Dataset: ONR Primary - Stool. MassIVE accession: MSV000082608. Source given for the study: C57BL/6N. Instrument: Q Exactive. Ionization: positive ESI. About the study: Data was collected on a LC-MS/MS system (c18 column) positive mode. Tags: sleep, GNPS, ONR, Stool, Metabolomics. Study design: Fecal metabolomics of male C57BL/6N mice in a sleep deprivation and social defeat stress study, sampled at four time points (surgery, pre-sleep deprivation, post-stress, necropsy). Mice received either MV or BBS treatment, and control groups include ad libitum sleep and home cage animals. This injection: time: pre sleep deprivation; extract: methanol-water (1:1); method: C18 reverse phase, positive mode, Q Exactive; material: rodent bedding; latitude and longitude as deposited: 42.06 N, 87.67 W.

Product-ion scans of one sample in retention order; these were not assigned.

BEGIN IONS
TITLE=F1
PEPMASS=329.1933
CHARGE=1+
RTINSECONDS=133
119.918 3
121.906 2
137.059 19
147.044 18
269.079 3
301.107 3
315.086 5
329.193 100
END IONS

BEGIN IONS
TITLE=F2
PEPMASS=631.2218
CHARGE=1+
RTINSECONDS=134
113.021 20
121.029 6
157.070 5
185.042 17
232.072 23
243.084 100
309.074 5
345.750 4
494.073 5
503.150 5
535.981 6
605.275 5
631.224 69
END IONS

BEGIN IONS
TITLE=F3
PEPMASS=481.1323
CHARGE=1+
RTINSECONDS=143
113.130 4
157.047 16
163.039 6
174.077 32
193.885 4
240.036 5
294.756 5
347.075 19
365.082 12
481.131 100
END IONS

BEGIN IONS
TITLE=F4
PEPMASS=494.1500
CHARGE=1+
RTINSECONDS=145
122.027 21
137.060 100
160.052 13
175.075 76
177.055 30
187.075 42
201.055 13
205.048 14
219.065 41
231.065 27
271.095 25
279.101 14
311.127 19
355.119 12
END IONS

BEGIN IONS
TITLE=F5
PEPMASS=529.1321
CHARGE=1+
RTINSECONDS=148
153.055 21
177.055 21
203.034 100
240.876 6
251.072 11
292.097 9
294.057 6
306.083 6
309.074 42
321.893 6
337.070 84
338.072 8
355.080 11
529.126 10
END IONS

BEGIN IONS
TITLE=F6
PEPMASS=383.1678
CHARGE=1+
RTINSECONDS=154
52.033 1
76.079 2
137.060 3
147.044 2
177.055 12
181.049 2
221.045 17
321.772 2
365.159 7
383.168 100
END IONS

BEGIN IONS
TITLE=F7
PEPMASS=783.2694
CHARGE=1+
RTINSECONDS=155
56.991 5
82.958 6
140.067 7
177.055 16
185.042 25
205.047 33
232.071 65
233.078 12
395.132 100
409.851 8
699.784 9
END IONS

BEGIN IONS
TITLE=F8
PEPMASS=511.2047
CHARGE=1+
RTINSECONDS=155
174.076 71
176.092 6
191.079 4
202.071 19
220.082 6
259.096 4
281.078 26
309.075 5
337.067 4
379.100 5
461.165 5
479.179 100
480.183 11
511.205 77
END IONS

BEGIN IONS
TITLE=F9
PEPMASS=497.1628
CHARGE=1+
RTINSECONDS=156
95.049 2
97.029 1
111.042 1
174.077 2
177.055 2
249.055 9
267.066 2
277.050 6
295.059 32
296.063 3
323.055 46
324.061 5
473.953 2
497.164 100
END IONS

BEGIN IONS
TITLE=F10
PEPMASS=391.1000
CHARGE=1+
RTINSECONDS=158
145.028 4
147.044 2
177.055 16
178.058 1
179.032 3
197.042 8
199.037 14
200.040 1
215.053 24
216.056 1
217.047 1
345.095 2
373.089 5
391.100 100
END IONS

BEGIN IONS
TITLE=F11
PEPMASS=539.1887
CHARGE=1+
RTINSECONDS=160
121.025 2
175.037 62
177.055 9
192.079 2
209.081 3
271.236 2
273.112 2
328.248 2
539.189 100
END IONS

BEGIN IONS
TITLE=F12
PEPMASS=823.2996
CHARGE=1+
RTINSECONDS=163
95.010 6
141.052 7
159.042 100
169.047 28
185.042 41
215.068 86
243.085 8
262.289 6
315.104 21
331.100 8
410.010 6
515.189 35
661.245 10
823.296 29
END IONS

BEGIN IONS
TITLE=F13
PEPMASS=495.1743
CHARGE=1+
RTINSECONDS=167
157.047 6
174.076 10
175.036 1
177.055 4
191.079 2
324.108 1
325.116 31
326.120 2
343.128 3
361.088 6
379.099 5
459.152 1
477.164 1
495.175 100
END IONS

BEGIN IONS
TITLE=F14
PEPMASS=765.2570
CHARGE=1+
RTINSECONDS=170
72.081 1
89.107 2
115.087 1
117.034 2
145.028 17
177.055 100
178.058 6
248.128 4
265.154 23
266.158 2
321.096 2
339.109 1
END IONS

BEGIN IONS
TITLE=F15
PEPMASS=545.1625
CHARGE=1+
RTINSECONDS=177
70.065 6
89.008 4
96.857 4
110.021 5
163.038 5
177.055 10
347.073 11
376.970 5
545.168 100
END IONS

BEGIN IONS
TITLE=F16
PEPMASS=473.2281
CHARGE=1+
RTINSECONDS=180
167.071 35
177.054 12
201.055 87
202.060 7
213.055 33
231.065 22
303.063 27
320.069 16
335.091 74
355.118 17
367.117 100
385.129 7
412.173 8
473.233 7
END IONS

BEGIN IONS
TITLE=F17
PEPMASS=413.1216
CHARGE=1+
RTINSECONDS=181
57.034 4
121.029 6
137.060 8
177.054 7
201.054 8
207.080 9
235.075 11
249.091 9
252.077 10
267.101 100
268.105 11
293.081 54
311.092 8
413.122 79
END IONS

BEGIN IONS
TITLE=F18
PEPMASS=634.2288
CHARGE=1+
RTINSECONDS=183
72.081 2
145.028 9
147.044 5
163.039 7
175.039 6
177.055 58
178.058 5
207.066 17
208.069 4
234.113 100
235.116 8
248.129 2
265.155 9
572.213 2
END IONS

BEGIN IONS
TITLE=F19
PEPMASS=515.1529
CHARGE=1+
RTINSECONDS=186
137.060 22
149.060 31
151.039 45
163.039 8
177.055 100
205.047 14
213.091 6
241.087 6
271.097 18
273.111 16
320.086 46
321.093 8
323.054 11
515.156 34
END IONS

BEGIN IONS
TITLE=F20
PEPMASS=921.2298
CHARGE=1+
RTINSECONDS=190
56.900 1
97.028 25
121.028 14
177.055 2
229.282 1
274.745 1
315.049 1
316.057 1
331.081 100
332.084 8
398.222 1
507.111 7
722.645 1
724.435 1
END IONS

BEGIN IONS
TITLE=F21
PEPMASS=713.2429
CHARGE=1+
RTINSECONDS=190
73.932 2
83.048 2
139.899 2
145.028 11
155.134 2
163.039 22
177.055 20
205.047 100
206.050 3
316.054 3
331.081 45
405.118 49
END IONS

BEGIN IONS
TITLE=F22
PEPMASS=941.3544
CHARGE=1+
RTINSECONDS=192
72.081 3
89.108 2
117.034 1
145.029 16
163.040 1
177.055 100
178.058 7
234.111 1
248.128 5
265.154 23
521.145 1
547.686 1
559.382 1
603.252 2
END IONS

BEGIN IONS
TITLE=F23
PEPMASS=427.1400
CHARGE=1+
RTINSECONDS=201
145.029 3
147.044 4
151.039 4
177.055 23
189.055 8
249.091 3
277.087 6
281.117 27
294.088 6
303.063 15
309.113 15
335.091 100
336.094 14
427.139 7
END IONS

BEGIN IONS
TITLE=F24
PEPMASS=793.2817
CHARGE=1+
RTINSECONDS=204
72.081 6
145.028 22
177.055 94
231.029 6
248.128 8
265.154 7
283.097 7
309.075 100
310.078 9
327.086 6
337.069 6
355.080 9
397.176 10
425.170 12
END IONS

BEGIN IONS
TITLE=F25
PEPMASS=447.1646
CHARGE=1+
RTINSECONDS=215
137.060 62
151.039 14
177.055 18
201.055 63
213.055 7
265.085 11
277.085 24
290.058 37
293.080 17
305.080 79
307.096 31
317.093 7
325.107 59
337.107 100
END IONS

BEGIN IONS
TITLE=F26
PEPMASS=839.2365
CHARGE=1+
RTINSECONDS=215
100.136 8
141.051 6
145.028 14
177.055 100
206.898 7
213.127 8
469.262 8
501.135 12
527.154 7
589.667 8
617.742 10
786.484 7
798.797 8
END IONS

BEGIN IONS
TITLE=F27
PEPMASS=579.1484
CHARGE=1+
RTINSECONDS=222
130.982 7
140.068 15
145.028 13
147.044 12
167.070 11
177.055 66
178.058 35
325.104 10
331.081 100
384.120 11
413.070 9
477.118 47
505.114 8
579.153 14
END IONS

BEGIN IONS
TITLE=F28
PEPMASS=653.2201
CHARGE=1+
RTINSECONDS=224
145.028 6
175.037 23
177.054 19
178.058 2
203.030 5
205.047 74
206.051 10
232.072 10
247.058 9
299.056 4
331.081 5
345.097 100
346.100 11
653.224 6
END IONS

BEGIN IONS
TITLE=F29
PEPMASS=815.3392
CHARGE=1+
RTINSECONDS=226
72.081 3
97.029 9
137.060 16
145.029 17
147.044 3
177.055 90
178.058 6
248.129 2
265.154 25
331.081 57
332.084 8
375.132 7
463.184 100
464.186 15
END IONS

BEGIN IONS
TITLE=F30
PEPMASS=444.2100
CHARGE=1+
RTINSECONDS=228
72.081 3
89.107 3
145.028 30
146.032 24
147.034 10
177.055 97
178.058 100
179.060 63
180.062 8
249.131 4
265.154 14
266.158 23
267.160 22
268.163 4
END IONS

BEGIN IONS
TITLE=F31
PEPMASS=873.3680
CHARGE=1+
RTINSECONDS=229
147.043 1
177.054 4
433.173 100
434.176 14
463.184 86
464.187 11
END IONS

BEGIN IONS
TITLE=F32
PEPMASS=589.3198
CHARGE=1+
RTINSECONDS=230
107.145 2
120.852 2
145.028 3
147.044 33
177.055 11
196.996 2
265.086 2
277.315 2
282.166 2
297.110 2
323.091 4
427.266 3
431.263 2
589.319 100
END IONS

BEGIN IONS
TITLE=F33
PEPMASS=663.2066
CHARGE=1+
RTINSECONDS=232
119.049 10
120.057 3
145.028 4
147.044 100
148.048 4
163.039 10
177.055 15
221.081 13
263.070 4
265.085 2
323.053 2
323.091 45
324.095 5
663.208 2
END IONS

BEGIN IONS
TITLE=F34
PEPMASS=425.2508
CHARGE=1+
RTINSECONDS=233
145.029 2
147.044 3
177.055 14
229.124 8
245.118 2
263.162 3
425.254 100
END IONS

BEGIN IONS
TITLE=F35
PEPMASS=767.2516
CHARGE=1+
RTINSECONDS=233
107.010 26
145.028 26
147.044 28
163.039 26
177.055 100
178.058 25
199.037 9
216.039 63
227.033 11
232.071 67
361.088 66
377.085 12
379.100 26
767.255 19
END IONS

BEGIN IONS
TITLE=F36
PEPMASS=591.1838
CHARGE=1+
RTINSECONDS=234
137.061 2
145.029 3
147.044 32
148.047 5
177.055 13
221.082 3
329.101 3
591.184 100
END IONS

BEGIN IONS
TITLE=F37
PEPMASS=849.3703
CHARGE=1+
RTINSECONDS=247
72.081 5
145.028 23
147.044 42
177.055 100
178.058 4
201.054 4
248.128 4
256.060 3
291.063 12
323.091 41
411.192 9
422.159 3
439.185 40
440.190 3
END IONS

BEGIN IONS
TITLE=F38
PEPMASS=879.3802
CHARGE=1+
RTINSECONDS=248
72.081 4
145.028 28
177.055 100
178.058 6
201.054 4
248.128 6
256.060 3
291.065 7
323.091 30
324.094 3
411.191 8
422.160 3
439.186 19
615.235 3
END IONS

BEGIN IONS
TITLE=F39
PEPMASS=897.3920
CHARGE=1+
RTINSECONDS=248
72.081 5
133.028 9
145.028 21
149.060 6
175.039 8
177.054 100
178.058 5
265.153 4
291.133 4
325.107 12
351.087 5
413.208 8
439.186 9
589.252 4
END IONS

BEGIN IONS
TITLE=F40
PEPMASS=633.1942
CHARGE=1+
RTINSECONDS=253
119.048 4
137.060 5
140.068 5
145.028 21
147.044 20
177.054 96
221.081 5
251.091 6
308.066 5
323.092 6
345.121 4
351.085 16
551.698 4
633.193 100
END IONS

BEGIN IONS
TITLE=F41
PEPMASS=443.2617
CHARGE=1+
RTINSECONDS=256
59.050 1
137.059 1
145.028 5
146.032 3
147.044 1
177.055 17
178.058 12
179.059 3
265.154 2
266.157 4
323.092 2
383.149 3
425.249 1
443.261 100
END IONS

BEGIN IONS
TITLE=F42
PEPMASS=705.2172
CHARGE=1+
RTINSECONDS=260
123.044 4
133.028 9
137.060 17
140.068 9
145.028 18
147.044 19
169.050 4
177.055 60
315.050 5
325.106 5
329.065 14
331.081 100
332.083 11
373.090 18
END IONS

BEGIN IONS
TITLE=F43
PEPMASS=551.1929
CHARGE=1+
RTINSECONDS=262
104.107 18
119.049 6
137.060 100
147.044 39
151.039 25
161.060 10
175.075 15
177.055 16
184.073 31
213.127 7
219.065 8
233.081 5
265.084 6
387.144 6
END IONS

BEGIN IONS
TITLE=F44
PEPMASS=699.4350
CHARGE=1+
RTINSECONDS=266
137.060 2
229.075 13
241.110 2
247.085 4
251.095 2
269.106 11
287.116 3
333.174 7
351.184 12
369.195 100
370.198 9
387.205 14
410.221 1
699.436 2
END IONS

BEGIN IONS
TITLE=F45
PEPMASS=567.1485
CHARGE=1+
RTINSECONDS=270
107.049 25
133.029 9
137.060 12
147.044 7
153.018 9
313.070 6
314.078 80
315.085 100
316.089 8
329.066 7
432.084 92
433.089 17
475.102 33
476.106 6
END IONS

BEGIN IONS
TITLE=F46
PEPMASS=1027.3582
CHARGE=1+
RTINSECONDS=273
80.114 4
97.047 5
147.044 5
175.036 9
177.054 19
205.047 100
232.071 27
245.078 18
276.170 5
320.065 4
395.113 6
429.152 16
END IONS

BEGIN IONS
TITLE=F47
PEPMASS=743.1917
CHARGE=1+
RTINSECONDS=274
91.054 2
119.049 11
137.060 2
147.044 100
148.047 4
161.059 1
167.070 3
177.054 4
205.047 3
207.065 2
221.081 20
462.091 4
477.118 14
505.115 5
END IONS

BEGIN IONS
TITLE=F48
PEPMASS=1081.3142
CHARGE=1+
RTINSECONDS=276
109.028 4
127.039 4
137.060 3
145.028 35
147.044 6
149.021 4
169.049 3
177.054 100
178.058 4
199.036 14
343.078 24
395.112 3
539.153 4
1033.893 4
END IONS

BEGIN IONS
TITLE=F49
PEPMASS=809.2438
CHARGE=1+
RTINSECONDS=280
91.054 2
119.049 11
120.057 5
137.060 2
147.044 100
148.047 4
159.080 2
221.081 27
263.071 2
291.066 4
323.091 24
324.095 2
349.071 2
367.118 2
END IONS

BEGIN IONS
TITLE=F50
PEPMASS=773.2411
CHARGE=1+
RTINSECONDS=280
131.049 8
131.108 6
145.028 21
147.044 35
148.048 6
177.055 63
188.072 6
205.047 100
207.064 9
251.090 6
286.847 5
429.150 10
640.260 7
656.832 7
END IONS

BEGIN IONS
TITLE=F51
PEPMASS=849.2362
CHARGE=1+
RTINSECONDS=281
119.049 2
147.044 100
148.047 6
177.055 7
221.060 3
221.081 64
222.084 3
243.063 17
261.073 9
274.167 1
323.089 2
351.087 2
391.080 2
849.240 3
END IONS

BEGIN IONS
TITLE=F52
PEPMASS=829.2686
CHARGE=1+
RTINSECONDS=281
106.878 2
147.044 16
175.037 2
177.054 6
181.047 2
205.047 100
206.050 2
221.080 3
232.070 14
245.079 4
439.752 2
444.304 2
459.162 4
642.379 2
END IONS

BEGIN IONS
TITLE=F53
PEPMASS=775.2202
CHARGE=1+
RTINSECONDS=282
137.060 43
147.044 52
177.055 39
205.047 56
206.051 11
283.093 7
311.091 11
315.052 10
315.085 100
323.089 9
331.080 15
339.087 39
512.706 8
596.805 7
END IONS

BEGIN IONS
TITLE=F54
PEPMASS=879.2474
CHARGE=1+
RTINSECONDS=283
72.081 4
137.060 4
145.028 22
147.044 33
177.054 100
221.081 21
251.091 27
265.154 10
273.072 7
307.098 4
351.086 6
439.184 4
458.909 3
783.731 3
END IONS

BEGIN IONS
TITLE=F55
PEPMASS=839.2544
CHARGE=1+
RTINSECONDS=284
119.049 5
120.057 3
145.028 36
147.044 100
148.047 5
151.019 3
177.055 92
178.057 4
221.081 30
251.090 25
258.283 3
291.065 5
323.091 18
457.421 3
END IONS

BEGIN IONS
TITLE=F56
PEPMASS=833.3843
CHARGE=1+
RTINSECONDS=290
145.028 12
147.044 2
177.055 100
178.058 2
185.133 2
213.127 55
214.131 5
248.128 6
265.154 38
266.158 2
291.133 5
357.169 5
441.201 17
442.205 2
END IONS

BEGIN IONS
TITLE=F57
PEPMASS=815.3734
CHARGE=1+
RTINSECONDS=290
107.049 2
145.028 18
147.044 14
177.054 100
178.058 5
205.047 3
213.107 2
213.127 58
214.130 4
248.128 5
265.155 34
291.134 2
357.168 4
441.203 12
END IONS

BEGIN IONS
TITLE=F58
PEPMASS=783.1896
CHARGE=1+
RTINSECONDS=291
137.060 11
147.044 53
177.054 4
187.035 3
221.081 60
243.062 23
244.070 4
261.073 12
352.057 4
423.102 3
437.120 100
438.122 12
636.988 2
783.180 3
END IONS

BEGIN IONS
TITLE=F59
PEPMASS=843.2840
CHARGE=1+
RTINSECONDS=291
145.028 4
147.044 36
175.037 21
177.055 5
204.039 4
205.047 100
206.051 5
221.081 7
231.063 4
232.070 39
349.070 4
395.110 5
471.163 21
762.100 4
END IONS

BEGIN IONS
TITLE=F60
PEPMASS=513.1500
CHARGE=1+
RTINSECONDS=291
147.044 49
177.055 9
289.086 6
291.067 8
305.081 6
306.090 35
307.089 6
321.111 56
331.098 9
334.084 5
349.107 100
350.111 7
351.216 7
419.150 5
END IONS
